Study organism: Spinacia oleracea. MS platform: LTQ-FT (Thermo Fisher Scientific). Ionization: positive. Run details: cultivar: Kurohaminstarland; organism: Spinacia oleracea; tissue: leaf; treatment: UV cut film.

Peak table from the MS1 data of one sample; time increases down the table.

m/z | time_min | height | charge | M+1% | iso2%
808.293 | 29.71 | 8.3e3 | - | - | -
552.851 | 29.71 | 8.2e3 | - | - | -
236.184 | 29.77 | 2.1e4 | - | - | -
691.037 | 29.77 | 1.8e4 | - | - | -
614.257 | 29.77 | 1.8e4 | - | - | -
789.750 | 29.77 | 1.4e4 | - | - | -
394.884 | 29.77 | 1.3e4 | - | - | -
308.001 | 29.77 | 1.1e4 | - | - | -
425.260 | 29.77 | 1.1e4 | - | - | -
1105.638 | 29.77 | 1.0e4 | - | - | -
1382.029 | 29.77 | 1.0e4 | - | - | -
921.367 | 29.77 | 9.0e3 | - | - | -
368.559 | 29.77 | 8.8e3 | - | - | -
405.207 | 29.82 | 8.9e3 | - | - | -
614.234 | 29.85 | 1.8e4 | - | - | -
552.811 | 29.85 | 1.3e4 | - | - | -
394.866 | 29.85 | 1.0e4 | - | - | -
460.676 | 29.85 | 8.4e3 | - | - | -
368.543 | 29.85 | 7.9e3 | - | - | -
1105.599 | 29.88 | 8.8e3 | - | - | -
552.836 | 29.92 | 1.4e4 | - | - | -
691.009 | 30.00 | 2.0e4 | - | - | -
812.419 | 30.00 | 1.4e4 | - | - | -
614.224 | 30.00 | 1.3e4 | - | - | -
921.336 | 30.00 | 1.0e4 | - | - | -
809.397 | 30.00 | 9.9e3 | - | - | -
502.550 | 30.00 | 9.4e3 | - | - | -
1381.979 | 30.00 | 9.3e3 | - | - | -
425.237 | 30.00 | 8.7e3 | - | - | -
609.266 | 30.03 | 1.5e4 | - | - | -
394.873 | 30.06 | 1.1e4 | - | - | -
679.299 | 30.09 | 9.1e3 | - | - | -
502.564 | 30.09 | 8.5e3 | - | - | -
1045.368 | 30.12 | 2.7e4 | - | - | -
1044.767 | 30.12 | 2.4e4 | 1 | 32 | -
1045.569 | 30.12 | 1.5e4 | - | - | -
649.396 | 30.12 | 1.4e4 | - | - | -
870.973 | 30.12 | 7.6e3 | - | - | -
1155.844 | 30.15 | 2.0e4 | 3 | 246 | -
691.054 | 30.15 | 1.7e4 | - | - | -
614.271 | 30.15 | 1.6e4 | - | - | -
1397.308 | 30.15 | 1.5e4 | 1 | 82 | -
552.845 | 30.15 | 1.2e4 | - | - | -
789.766 | 30.15 | 1.1e4 | - | - | -
233.057 | 30.15 | 1.1e4 | - | - | -
308.001 | 30.15 | 1.1e4 | - | - | -
869.419 | 30.15 | 1.1e4 | - | - | -
921.393 | 30.15 | 9.7e3 | - | - | -
378.030 | 30.15 | 8.7e3 | - | - | -
502.587 | 30.15 | 8.6e3 | - | - | -
871.141 | 30.15 | 7.8e3 | - | - | -
394.891 | 30.15 | 7.7e3 | - | - | -
349.578 | 30.17 | 1.8e4 | 2 | 34 | -
789.721 | 30.17 | 1.6e4 | - | - | -
394.868 | 30.17 | 1.5e4 | - | - | -
425.241 | 30.17 | 1.3e4 | - | - | -
311.222 | 30.17 | 1.3e4 | - | - | -
501.146 | 30.17 | 1.2e4 | - | - | -
460.680 | 30.17 | 1.1e4 | - | - | -
974.533 | 30.17 | 1.1e4 | 2 | 61 | -
368.543 | 30.17 | 9.7e3 | - | - | -
552.820 | 30.20 | 1.6e4 | - | - | -
1044.566 | 30.20 | 1.2e4 | - | - | -
382.030 | 30.20 | 7.6e3 | - | - | -
381.036 | 30.26 | 1.0e4 | - | - | -
308.001 | 30.29 | 1.3e4 | - | - | -
614.245 | 30.32 | 1.8e4 | - | - | -
789.737 | 30.32 | 1.6e4 | - | - | -
460.686 | 30.32 | 1.1e4 | - | - | -
502.567 | 30.32 | 1.1e4 | - | - | -
1105.616 | 30.32 | 9.9e3 | - | - | -
1382.003 | 30.32 | 9.9e3 | - | - | -
921.358 | 30.32 | 9.7e3 | - | - | -
368.553 | 30.32 | 8.5e3 | - | - | -
691.024 | 30.35 | 1.8e4 | - | - | -
1277.582 | 30.35 | 7.7e3 | - | - | -
394.869 | 30.38 | 1.4e4 | - | - | -
425.247 | 30.38 | 1.2e4 | - | - | -
502.560 | 30.38 | 1.2e4 | - | - | -
309.998 | 30.38 | 1.1e4 | - | - | -
347.077 | 30.47 | 2.0e4 | - | - | -
691.038 | 30.47 | 1.8e4 | - | - | -
614.258 | 30.47 | 1.7e4 | - | - | -
552.837 | 30.47 | 1.6e4 | - | - | -
789.753 | 30.47 | 1.4e4 | - | - | -
425.259 | 30.47 | 1.2e4 | - | - | -
502.579 | 30.47 | 1.2e4 | - | - | -
460.698 | 30.47 | 1.1e4 | - | - | -
1382.035 | 30.47 | 9.8e3 | - | - | -
669.146 | 30.47 | 8.7e3 | - | - | -
996.355 | 30.47 | 8.3e3 | - | - | -
394.884 | 30.50 | 1.4e4 | - | - | -
502.574 | 30.50 | 1.0e4 | - | - | -
921.375 | 30.50 | 1.0e4 | - | - | -
304.640 | 30.50 | 7.7e3 | - | - | -
381.036 | 30.53 | 1.0e4 | - | - | -
552.853 | 30.56 | 1.4e4 | - | - | -
502.595 | 30.56 | 1.1e4 | - | - | -
425.272 | 30.56 | 1.1e4 | - | - | -
789.782 | 30.62 | 1.2e4 | - | - | -
614.284 | 30.62 | 1.2e4 | - | - | -
691.068 | 30.62 | 1.2e4 | - | - | -
309.998 | 30.62 | 1.1e4 | - | - | -
460.715 | 30.62 | 7.6e3 | - | - | -
394.899 | 30.62 | 7.4e3 | - | - | -
394.891 | 30.65 | 9.7e3 | - | - | -
691.056 | 30.68 | 1.6e4 | - | - | -
614.275 | 30.68 | 1.6e4 | - | - | -
552.844 | 30.68 | 1.4e4 | - | - | -
502.587 | 30.68 | 1.1e4 | - | - | -
921.400 | 30.68 | 1.0e4 | - | - | -
425.267 | 30.68 | 9.6e3 | - | - | -
1105.670 | 30.68 | 9.5e3 | - | - | -
368.567 | 30.68 | 7.5e3 | - | - | -
789.769 | 30.70 | 1.3e4 | - | - | -
625.277 | 30.73 | 8.1e3 | - | - | -
308.001 | 30.79 | 1.2e4 | - | - | -
502.580 | 30.79 | 9.0e3 | - | - | -
699.157 | 30.83 | 1.7e4 | 1 | 44 | -
691.023 | 30.83 | 8.6e3 | - | - | -
309.998 | 30.86 | 1.0e4 | - | - | -
921.376 | 30.86 | 9.5e3 | - | - | -
460.696 | 30.86 | 9.0e3 | - | - | -
614.254 | 30.89 | 1.5e4 | - | - | -
394.882 | 30.89 | 9.8e3 | - | - | -
1105.646 | 30.89 | 9.8e3 | - | - | -
614.274 | 30.97 | 1.4e4 | - | - | -
610.213 | 30.97 | 8.4e3 | - | - | -
552.861 | 30.97 | 8.0e3 | - | - | -
1105.705 | 30.97 | 7.9e3 | - | - | -
921.418 | 30.97 | 7.8e3 | - | - | -
541.282 | 31.03 | 1.8e4 | - | - | -
614.252 | 31.03 | 1.5e4 | - | - | -
552.828 | 31.03 | 1.3e4 | - | - | -
502.572 | 31.03 | 8.6e3 | - | - | -
460.691 | 31.03 | 8.3e3 | - | - | -
309.998 | 31.06 | 1.5e4 | - | - | -
308.001 | 31.06 | 1.1e4 | - | - | -
425.261 | 31.06 | 9.7e3 | - | - | -
368.559 | 31.06 | 7.5e3 | - | - | -
614.264 | 31.09 | 1.6e4 | - | - | -
789.768 | 31.09 | 1.2e4 | - | - | -
502.588 | 31.09 | 9.8e3 | - | - | -
368.566 | 31.09 | 8.7e3 | - | - | -
653.151 | 31.12 | 1.6e4 | 1 | 39 | -
460.708 | 31.12 | 9.5e3 | - | - | -
1105.665 | 31.12 | 9.1e3 | - | - | -
356.585 | 31.15 | 1.8e4 | 2 | 28 | -
691.063 | 31.15 | 1.3e4 | - | - | -
614.281 | 31.15 | 1.2e4 | - | - | -
789.783 | 31.15 | 1.2e4 | - | - | -
552.854 | 31.15 | 1.1e4 | - | - | -
425.274 | 31.15 | 9.0e3 | - | - | -
921.394 | 31.18 | 9.3e3 | - | - | -
394.892 | 31.20 | 1.1e4 | - | - | -
460.701 | 31.20 | 8.9e3 | - | - | -
793.402 | 31.23 | 1.1e4 | - | - | -
996.355 | 31.23 | 8.1e3 | - | - | -
1002.752 | 31.23 | 7.6e3 | - | - | -
1002.553 | 31.26 | 1.1e4 | - | - | -
993.960 | 31.29 | 2.7e4 | - | - | -
827.465 | 31.29 | 9.6e3 | 3 | 185 | -
1241.447 | 31.32 | 2.4e4 | - | - | -
691.030 | 31.32 | 2.1e4 | - | - | -
552.831 | 31.32 | 1.9e4 | - | - | -
789.754 | 31.32 | 1.6e4 | - | - | -
394.878 | 31.32 | 1.6e4 | - | - | -
810.889 | 31.32 | 1.4e4 | - | - | -
502.572 | 31.32 | 1.4e4 | - | - | -
460.693 | 31.32 | 1.4e4 | - | - | -
425.255 | 31.32 | 1.3e4 | - | - | -
1382.020 | 31.32 | 1.3e4 | - | - | -
368.554 | 31.32 | 1.0e4 | - | - | -
1240.695 | 31.35 | 1.8e4 | 2 | 149 | -
691.006 | 31.35 | 1.1e4 | - | - | -
552.816 | 31.35 | 9.2e3 | - | - | -
1240.446 | 31.35 | 8.3e3 | - | - | -
661.288 | 31.38 | 1.9e4 | 1 | 40 | -
614.240 | 31.38 | 1.2e4 | - | - | -
425.249 | 31.38 | 8.1e3 | - | - | -
992.713 | 31.38 | 7.6e3 | - | - | -
539.599 | 31.38 | 7.4e3 | - | - | -
350.117 | 31.41 | 2.5e4 | - | - | -
789.742 | 31.41 | 1.4e4 | - | - | -
552.824 | 31.41 | 1.3e4 | - | - | -
308.001 | 31.41 | 1.2e4 | - | - | -
827.633 | 31.41 | 1.1e4 | 3 | 127 | -
1241.949 | 31.44 | 7.5e3 | - | - | -
359.735 | 31.44 | 7.4e3 | - | - | -
691.045 | 31.49 | 1.8e4 | - | - | -
614.265 | 31.49 | 1.8e4 | - | - | -
789.764 | 31.49 | 1.5e4 | - | - | -
552.839 | 31.49 | 1.5e4 | - | - | -
394.890 | 31.49 | 1.2e4 | - | - | -
921.380 | 31.49 | 1.1e4 | - | - | -
425.266 | 31.49 | 9.8e3 | - | - | -
541.282 | 31.52 | 2.5e4 | - | - | -
236.184 | 31.52 | 2.1e4 | - | - | -
691.036 | 31.55 | 1.5e4 | - | - | -
614.256 | 31.55 | 1.4e4 | - | - | -
552.833 | 31.55 | 1.3e4 | - | - | -
304.640 | 31.55 | 8.0e3 | - | - | -
425.248 | 31.58 | 9.6e3 | - | - | -
610.212 | 31.58 | 8.6e3 | - | - | -
691.022 | 31.70 | 1.9e4 | - | - | -
394.874 | 31.70 | 1.3e4 | - | - | -
368.550 | 31.70 | 8.9e3 | - | - | -
541.617 | 31.70 | 8.6e3 | - | - | -
731.294 | 31.73 | 2.1e4 | - | - | -
747.289 | 31.73 | 1.5e4 | 1 | 37 | -
691.053 | 31.76 | 1.6e4 | - | - | -
425.268 | 31.76 | 1.1e4 | - | - | -
308.001 | 31.76 | 1.1e4 | - | - | -
394.898 | 31.76 | 9.9e3 | - | - | -
425.272 | 31.79 | 8.7e3 | - | - | -
394.891 | 31.82 | 1.1e4 | - | - | -
502.588 | 31.82 | 9.9e3 | - | - | -
460.706 | 31.82 | 9.3e3 | - | - | -
691.047 | 31.85 | 1.8e4 | - | - | -
614.268 | 31.85 | 1.7e4 | - | - | -
789.769 | 31.85 | 1.5e4 | - | - | -
552.843 | 31.85 | 1.4e4 | - | - | -
425.264 | 31.85 | 1.2e4 | - | - | -
460.701 | 31.85 | 1.2e4 | - | - | -
1105.649 | 31.85 | 1.1e4 | - | - | -
368.564 | 31.85 | 9.9e3 | - | - | -
812.920 | 31.88 | 1.2e4 | - | - | -
470.358 | 31.88 | 7.8e3 | - | - | -
425.280 | 31.94 | 1.1e4 | - | - | -
405.207 | 31.94 | 9.5e3 | - | - | -
378.030 | 31.94 | 7.6e3 | - | - | -
614.283 | 31.97 | 1.5e4 | - | - | -
552.858 | 31.97 | 1.4e4 | - | - | -
789.784 | 31.97 | 1.1e4 | - | - | -
394.903 | 31.97 | 1.1e4 | - | - | -
502.603 | 31.97 | 9.9e3 | - | - | -
921.418 | 31.97 | 9.7e3 | - | - | -
236.184 | 32.00 | 2.0e4 | - | - | -
691.076 | 32.00 | 1.8e4 | - | - | -
614.292 | 32.00 | 1.7e4 | - | - | -
552.866 | 32.00 | 1.5e4 | - | - | -
789.798 | 32.00 | 1.2e4 | - | - | -
460.725 | 32.00 | 1.0e4 | - | - | -
502.608 | 32.00 | 1.0e4 | - | - | -
368.580 | 32.00 | 8.4e3 | - | - | -
713.173 | 32.03 | 1.8e4 | 1 | 36 | -
460.720 | 32.03 | 1.0e4 | - | - | -
551.854 | 32.03 | 1.0e4 | - | - | -
304.640 | 32.03 | 8.2e3 | - | - | -
625.277 | 32.03 | 7.9e3 | - | - | -
381.036 | 32.09 | 1.4e4 | - | - | -
425.266 | 32.09 | 8.6e3 | - | - | -
610.270 | 32.09 | 7.6e3 | - | - | -
236.184 | 32.12 | 2.1e4 | - | - | -
368.561 | 32.12 | 9.0e3 | - | - | -
614.248 | 32.15 | 2.0e4 | - | - | -
394.877 | 32.15 | 1.4e4 | - | - | -
425.253 | 32.15 | 1.2e4 | - | - | -
502.566 | 32.15 | 1.1e4 | - | - | -
368.552 | 32.15 | 1.1e4 | - | - | -
405.458 | 32.15 | 7.7e3 | - | - | -
350.117 | 32.18 | 2.5e4 | 1 | 22 | -
691.020 | 32.18 | 2.0e4 | - | - | -
552.819 | 32.18 | 1.6e4 | - | - | -
460.685 | 32.18 | 1.2e4 | - | - | -
1105.611 | 32.18 | 1.2e4 | - | - | -
921.352 | 32.18 | 1.1e4 | - | - | -
1381.998 | 32.18 | 1.1e4 | - | - | -
1339.432 | 32.18 | 9.3e3 | - | - | -
394.873 | 32.21 | 1.3e4 | - | - | -
789.731 | 32.21 | 1.3e4 | - | - | -
425.247 | 32.21 | 1.2e4 | - | - | -
368.546 | 32.21 | 8.5e3 | - | - | -
803.260 | 32.24 | 1.6e4 | 1 | 63 | -
683.162 | 32.24 | 8.4e3 | - | - | -
382.030 | 32.24 | 8.0e3 | - | - | -
803.862 | 32.27 | 2.7e4 | - | - | -
803.461 | 32.27 | 2.7e4 | - | - | -
308.001 | 32.27 | 1.4e4 | - | - | -
1004.280 | 32.27 | 1.2e4 | - | - | -
1338.099 | 32.27 | 8.0e3 | 3 | 158 | -
368.556 | 32.27 | 8.0e3 | - | - | -
394.883 | 32.30 | 1.2e4 | - | - | -
502.573 | 32.30 | 1.1e4 | - | - | -
804.063 | 32.34 | 1.9e4 | - | - | -
552.821 | 32.34 | 1.3e4 | - | - | -
309.998 | 32.34 | 1.2e4 | - | - | -
691.006 | 32.37 | 1.6e4 | - | - | -
394.868 | 32.37 | 1.2e4 | - | - | -
921.329 | 32.37 | 9.7e3 | - | - | -
425.242 | 32.37 | 9.4e3 | - | - | -
795.418 | 32.40 | 2.9e4 | 1 | 38 | -
667.131 | 32.40 | 2.8e4 | 1 | 37 | -
944.487 | 32.40 | 1.9e4 | 1 | 51 | -
663.376 | 32.40 | 1.1e4 | - | - | -
502.591 | 32.40 | 1.0e4 | - | - | -
460.708 | 32.40 | 8.8e3 | - | - | -
541.282 | 32.46 | 2.3e4 | - | - | -
368.559 | 32.46 | 9.1e3 | - | - | -
552.838 | 32.49 | 1.6e4 | - | - | -
614.260 | 32.49 | 1.6e4 | - | - | -
789.754 | 32.49 | 1.4e4 | - | - | -
425.259 | 32.49 | 1.3e4 | - | - | -
460.700 | 32.49 | 1.1e4 | - | - | -
502.582 | 32.49 | 1.1e4 | - | - | -
921.374 | 32.49 | 9.9e3 | - | - | -
1382.033 | 32.49 | 9.8e3 | - | - | -
236.184 | 32.58 | 2.4e4 | 1 | 12 | -
425.267 | 32.58 | 1.0e4 | - | - | -
921.360 | 32.58 | 7.6e3 | - | - | -
552.801 | 32.67 | 8.5e3 | - | - | -
189.017 | 32.70 | 7.4e3 | - | - | -
691.007 | 32.73 | 1.3e4 | - | - | -
502.557 | 32.73 | 8.1e3 | - | - | -
665.391 | 32.76 | 1.2e4 | - | - | -
814.460 | 32.76 | 1.1e4 | 1 | 36 | -
779.423 | 32.76 | 9.4e3 | - | - | -
348.570 | 32.76 | 7.4e3 | - | - | -
691.038 | 32.79 | 1.7e4 | - | - | -
350.117 | 32.81 | 2.5e4 | - | - | -
425.261 | 32.81 | 9.3e3 | - | - | -
449.267 | 32.84 | 1.4e4 | 1 | 20 | -
425.255 | 32.84 | 8.9e3 | - | - | -
541.616 | 32.84 | 7.5e3 | - | - | -
425.267 | 32.90 | 1.5e4 | - | - | -
309.998 | 32.90 | 1.4e4 | - | - | -
789.784 | 32.93 | 9.3e3 | - | - | -
614.291 | 32.93 | 9.1e3 | - | - | -
382.030 | 32.93 | 8.0e3 | - | - | -
541.282 | 32.99 | 2.0e4 | - | - | -
308.001 | 32.99 | 1.2e4 | - | - | -
394.885 | 32.99 | 1.1e4 | - | - | -
236.184 | 33.02 | 2.3e4 | - | - | -
1382.026 | 33.02 | 1.0e4 | - | - | -
631.334 | 33.05 | 2.9e4 | 1 | 35 | -
394.874 | 33.05 | 1.0e4 | - | - | -
487.291 | 33.05 | 9.1e3 | - | - | -
502.564 | 33.05 | 9.0e3 | - | - | -
469.280 | 33.05 | 8.1e3 | - | - | -
316.285 | 33.11 | 2.7e4 | - | - | -
469.354 | 33.11 | 2.6e4 | - | - | -
691.032 | 33.11 | 1.7e4 | - | - | -
552.829 | 33.11 | 1.4e4 | - | - | -
502.574 | 33.11 | 1.0e4 | - | - | -
350.117 | 33.14 | 2.5e4 | - | - | -
614.271 | 33.17 | 1.3e4 | - | - | -
552.845 | 33.17 | 9.6e3 | - | - | -
675.268 | 33.17 | 9.2e3 | - | - | -
378.030 | 33.17 | 7.5e3 | - | - | -
659.273 | 33.20 | 1.3e4 | 1 | 27 | -
309.998 | 33.20 | 1.3e4 | - | - | -
304.640 | 33.20 | 8.7e3 | - | - | -
425.266 | 33.23 | 1.2e4 | 1 | 23 | -
1105.666 | 33.23 | 8.0e3 | - | - | -
614.237 | 33.26 | 1.5e4 | - | - | -
552.812 | 33.26 | 1.3e4 | - | - | -
394.870 | 33.26 | 1.1e4 | - | - | -
460.680 | 33.26 | 9.3e3 | - | - | -
368.546 | 33.26 | 7.7e3 | - | - | -
691.017 | 33.29 | 1.6e4 | - | - | -
614.247 | 33.29 | 1.5e4 | - | - | -
552.821 | 33.29 | 1.2e4 | - | - | -
1105.606 | 33.29 | 1.0e4 | - | - | -
502.566 | 33.29 | 1.0e4 | - | - | -
460.686 | 33.29 | 7.8e3 | - | - | -
425.249 | 33.29 | 7.5e3 | - | - | -
1382.033 | 33.35 | 9.0e3 | - | - | -
789.752 | 33.38 | 1.1e4 | - | - | -
745.274 | 33.38 | 9.4e3 | - | - | -
681.146 | 33.41 | 1.5e4 | - | - | -
697.141 | 33.44 | 1.9e4 | 1 | 49 | -
614.276 | 33.47 | 1.4e4 | - | - | -
460.713 | 33.47 | 1.1e4 | - | - | -
350.117 | 33.50 | 2.4e4 | 1 | 20 | -
236.184 | 33.50 | 2.4e4 | - | - | -
691.056 | 33.50 | 1.6e4 | - | - | -
308.001 | 33.50 | 1.2e4 | - | - | -
552.845 | 33.50 | 1.2e4 | - | - | -
502.593 | 33.50 | 1.0e4 | - | - | -
1105.670 | 33.50 | 9.8e3 | - | - | -
309.998 | 33.53 | 1.5e4 | - | - | -
541.282 | 33.56 | 2.3e4 | - | - | -
483.273 | 33.56 | 2.0e4 | - | - | -
394.892 | 33.56 | 1.0e4 | - | - | -
382.030 | 33.56 | 7.5e3 | - | - | -
425.267 | 33.59 | 1.5e4 | - | - | -
460.706 | 33.59 | 8.1e3 | - | - | -
928.492 | 33.62 | 1.5e4 | - | - | -
691.069 | 33.62 | 1.5e4 | - | - | -
614.285 | 33.62 | 1.4e4 | - | - | -
647.380 | 33.62 | 1.3e4 | 1 | 40 | -
552.857 | 33.62 | 1.2e4 | - | - | -
779.423 | 33.62 | 8.6e3 | - | - | -
487.291 | 33.65 | 7.8e3 | - | - | -
308.001 | 33.68 | 1.2e4 | - | - | -
470.358 | 33.68 | 8.6e3 | - | - | -
691.043 | 33.71 | 1.7e4 | - | - | -
921.381 | 33.71 | 8.9e3 | - | - | -
309.998 | 33.74 | 1.1e4 | - | - | -
651.136 | 33.77 | 1.7e4 | - | - | -
